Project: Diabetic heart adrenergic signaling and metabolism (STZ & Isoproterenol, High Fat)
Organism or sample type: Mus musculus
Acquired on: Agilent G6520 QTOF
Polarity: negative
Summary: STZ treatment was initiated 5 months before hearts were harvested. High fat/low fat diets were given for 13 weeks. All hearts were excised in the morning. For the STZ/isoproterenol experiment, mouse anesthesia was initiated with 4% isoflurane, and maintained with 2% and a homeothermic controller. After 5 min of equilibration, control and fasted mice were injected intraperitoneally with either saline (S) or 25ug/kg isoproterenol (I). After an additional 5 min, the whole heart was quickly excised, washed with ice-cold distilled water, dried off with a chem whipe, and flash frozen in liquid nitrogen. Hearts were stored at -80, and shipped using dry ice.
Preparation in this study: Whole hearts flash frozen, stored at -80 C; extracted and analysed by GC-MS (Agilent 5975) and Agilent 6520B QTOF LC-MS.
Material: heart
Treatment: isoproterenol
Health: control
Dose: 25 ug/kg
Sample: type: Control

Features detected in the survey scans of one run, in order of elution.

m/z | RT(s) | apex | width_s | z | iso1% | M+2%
779.524 | 1938 | 8.0e2 | 6 | - | - | -
391.270 | 1939 | 7.9e2 | 14 | - | - | -
896.564 | 1941 | 4.0e3 | 263 | 1 | 61 | -
759.514 | 1942 | 8.0e2 | 7 | - | - | -
901.537 | 1943 | 1.2e3 | 61 | - | - | -
198.942 | 1943 | 1.1e3 | 75 | - | - | -
890.533 | 1943 | 8.5e2 | 17 | - | - | -
873.559 | 1944 | 1.4e3 | 100 | - | - | -
289.043 | 1946 | 9.2e2 | 26 | - | - | -
232.989 | 1946 | 8.6e2 | 13 | - | - | -
329.238 | 1946 | 8.4e2 | 42 | - | - | -
908.576 | 1947 | 8.1e2 | 10 | - | - | -
208.061 | 1947 | 8.1e2 | 14 | - | - | -
247.036 | 1948 | 1.2e3 | 16 | - | - | -
745.456 | 1948 | 9.6e2 | 17 | - | - | -
842.534 | 1948 | 9.1e2 | 40 | - | - | -
834.505 | 1951 | 1.1e3 | 14 | 1 | 55 | -
900.536 | 1952 | 3.6e3 | 64 | - | - | -
758.499 | 1953 | 1.0e3 | 7 | - | - | -
120.030 | 1954 | 8.5e2 | 60 | - | - | -
752.501 | 1955 | 1.7e3 | 96 | - | - | -
771.537 | 1955 | 9.0e2 | 40 | - | - | -
247.030 | 1956 | 1.4e3 | 10 | - | - | -
850.535 | 1956 | 8.1e2 | 12 | - | - | -
759.499 | 1956 | 8.0e2 | 16 | - | - | -
211.065 | 1957 | 1.1e3 | 7 | - | - | -
779.519 | 1957 | 8.9e2 | 24 | - | - | -
711.912 | 1957 | 8.1e2 | 146 | - | - | -
817.541 | 1958 | 1.4e3 | 96 | - | - | -
253.204 | 1958 | 1.1e3 | 86 | - | - | -
809.534 | 1959 | 9.9e2 | 5 | - | - | -
793.527 | 1959 | 8.3e2 | 19 | - | - | -
208.059 | 1960 | 8.4e2 | 26 | - | - | -
796.534 | 1961 | 8.9e2 | 28 | - | - | -
592.336 | 1962 | 9.6e2 | 12 | - | - | -
758.487 | 1964 | 1.2e3 | 25 | - | - | -
753.493 | 1964 | 1.0e3 | 59 | - | - | -
289.046 | 1964 | 9.0e2 | 12 | - | - | -
755.491 | 1964 | 8.3e2 | 23 | 1 | 45 | -
770.537 | 1965 | 1.6e3 | 59 | - | - | -
762.493 | 1965 | 1.0e3 | 29 | - | - | -
850.527 | 1965 | 8.4e2 | 12 | - | - | -
657.545 | 1965 | 8.2e2 | 45 | - | - | -
680.548 | 1966 | 1.2e3 | 32 | - | - | -
784.551 | 1967 | 3.3e3 | 63 | 1 | 55 | -
726.494 | 1967 | 3.2e3 | 79 | 1 | 49 | -
880.554 | 1967 | 1.0e3 | 31 | - | - | -
116.954 | 1968 | 1.2e3 | 203 | - | - | -
253.201 | 1969 | 7.9e2 | 8 | - | - | -
823.535 | 1970 | 2.4e3 | 68 | - | - | -
882.548 | 1970 | 1.1e3 | 29 | - | - | -
680.542 | 1971 | 1.3e3 | 7 | - | - | -
275.091 | 1971 | 8.7e2 | 49 | - | - | -
721.451 | 1972 | 1.7e3 | 65 | - | - | -
754.506 | 1972 | 1.6e3 | 53 | - | - | -
875.532 | 1972 | 1.4e3 | 75 | 1 | 63 | -
329.233 | 1972 | 1.0e3 | 14 | - | - | -
824.519 | 1973 | 2.0e3 | 75 | - | - | -
442.116 | 1973 | 1.3e3 | 83 | - | - | -
232.912 | 1973 | 8.4e2 | 11 | - | - | -
256.223 | 1974 | 1.2e3 | 32 | - | - | -
880.544 | 1974 | 8.0e2 | 8 | 1 | 63 | -
636.185 | 1975 | 9.2e2 | 44 | - | - | -
592.338 | 1975 | 8.4e2 | 43 | - | - | -
995.968 | 1975 | 8.4e2 | 22 | - | - | -
612.489 | 1976 | 9.4e2 | 63 | - | - | -
637.182 | 1980 | 1.3e3 | 85 | - | - | -
289.041 | 1980 | 8.8e2 | 14 | - | - | -
271.087 | 1980 | 8.7e2 | 35 | - | - | -
285.084 | 1981 | 1.1e3 | 66 | - | - | -
233.030 | 1981 | 1.0e3 | 45 | - | - | -
850.513 | 1982 | 1.0e3 | 8 | - | - | -
762.497 | 1983 | 1.1e3 | 51 | - | - | -
257.910 | 1983 | 9.3e2 | 91 | - | - | -
914.549 | 1984 | 1.7e3 | 54 | 1 | 35 | -
995.975 | 1984 | 8.8e2 | 42 | - | - | -
909.561 | 1986 | 1.2e3 | 20 | - | - | -
779.538 | 1987 | 9.1e2 | 25 | - | - | -
329.235 | 1987 | 8.0e2 | 8 | - | - | -
804.544 | 1988 | 1.1e3 | 28 | 1 | 65 | -
232.987 | 1988 | 8.6e2 | 14 | - | - | -
758.481 | 1989 | 8.8e2 | 22 | 1 | 55 | -
913.546 | 1990 | 2.7e3 | 59 | - | - | -
850.503 | 1991 | 1.3e3 | 18 | - | - | -
247.033 | 1992 | 1.2e3 | 7 | - | - | -
878.553 | 1992 | 9.5e2 | 68 | - | - | -
256.223 | 1992 | 8.8e2 | 15 | - | - | -
519.088 | 1993 | 1.2e3 | 84 | - | - | -
208.059 | 1994 | 9.7e2 | 40 | - | - | -
825.510 | 1994 | 9.1e2 | 4 | - | - | -
867.529 | 1995 | 1.2e3 | 40 | - | - | -
882.546 | 1996 | 1.6e3 | 67 | - | - | -
909.564 | 1996 | 1.3e3 | 39 | - | - | -
991.916 | 1996 | 8.7e2 | 97 | - | - | -
802.546 | 1997 | 8.0e2 | 66 | - | - | -
825.515 | 1998 | 8.7e2 | 32 | - | - | -
866.530 | 1999 | 2.0e3 | 64 | - | - | -
906.586 | 1999 | 1.4e3 | 79 | - | - | -
842.515 | 1999 | 1.2e3 | 58 | - | - | -
865.544 | 1999 | 8.8e2 | 35 | - | - | -
